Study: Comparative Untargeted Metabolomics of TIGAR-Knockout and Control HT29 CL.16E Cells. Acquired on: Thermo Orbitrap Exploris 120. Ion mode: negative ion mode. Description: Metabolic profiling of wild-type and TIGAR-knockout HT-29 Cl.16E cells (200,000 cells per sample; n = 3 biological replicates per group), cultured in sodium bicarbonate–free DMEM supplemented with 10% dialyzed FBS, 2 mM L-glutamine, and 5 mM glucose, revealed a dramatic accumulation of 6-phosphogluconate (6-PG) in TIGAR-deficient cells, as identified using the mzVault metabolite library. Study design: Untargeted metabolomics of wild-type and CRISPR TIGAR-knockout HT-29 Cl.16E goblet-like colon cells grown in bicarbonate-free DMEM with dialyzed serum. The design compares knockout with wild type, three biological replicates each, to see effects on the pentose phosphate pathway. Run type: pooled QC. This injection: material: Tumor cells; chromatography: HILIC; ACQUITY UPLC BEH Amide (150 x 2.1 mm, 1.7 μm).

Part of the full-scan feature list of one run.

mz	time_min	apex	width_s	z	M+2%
87.973	2.38	1.2e6	72	-	-
121.972	2.38	5.3e5	9	-	-
738.485	2.38	1.8e6	32	1	-
697.330	2.39	7.1e5	9	-	-
692.670	2.40	5.5e5	18	-	-
526.258	2.40	2.8e6	18	-	-
332.059	2.40	1.6e6	28	-	-
242.025	2.40	1.1e6	17	-	-
839.504	2.40	6.3e5	7	-	-
70.946	2.41	1.7e6	83	-	-
871.344	2.41	7.6e5	12	-	-
802.005	2.41	5.1e5	36	-	-
157.077	2.41	6.3e5	29	-	-
785.669	2.41	6.0e5	6	-	-
201.067	2.42	7.6e5	27	-	-
139.938	2.42	1.7e6	72	-	-
334.056	2.42	6.9e5	25	-	-
153.982	2.43	6.3e6	6	-	-
72.943	2.43	1.2e6	83	-	-
279.029	2.43	7.0e5	35	-	-
80.965	2.44	3.1e6	7	-	-
527.261	2.44	7.5e5	13	-	-
840.669	2.44	6.9e5	10	-	-
746.513	2.45	7.3e5	10	-	-
87.009	2.46	3.6e6	18	-	-
764.672	2.46	5.9e5	5	-	-
238.012	2.50	1.1e6	5	-	-
1017.346	2.50	5.6e5	5	-	-
243.096	2.50	3.6e6	6	1	-
978.016	2.50	7.7e5	16	-	-
722.514	2.50	5.6e5	9	-	-
287.086	2.51	1.2e6	6	1	-
137.987	2.52	1.1e6	13	-	-
720.497	2.52	8.8e5	7	-	-
515.993	2.53	5.4e5	4	-	-
836.508	2.53	6.7e5	20	-	-
918.010	2.53	5.4e5	5	-	-
497.167	2.54	6.2e5	8	-	-
932.260	2.54	5.2e5	18	-	-
158.871	2.55	9.5e5	9	-	-
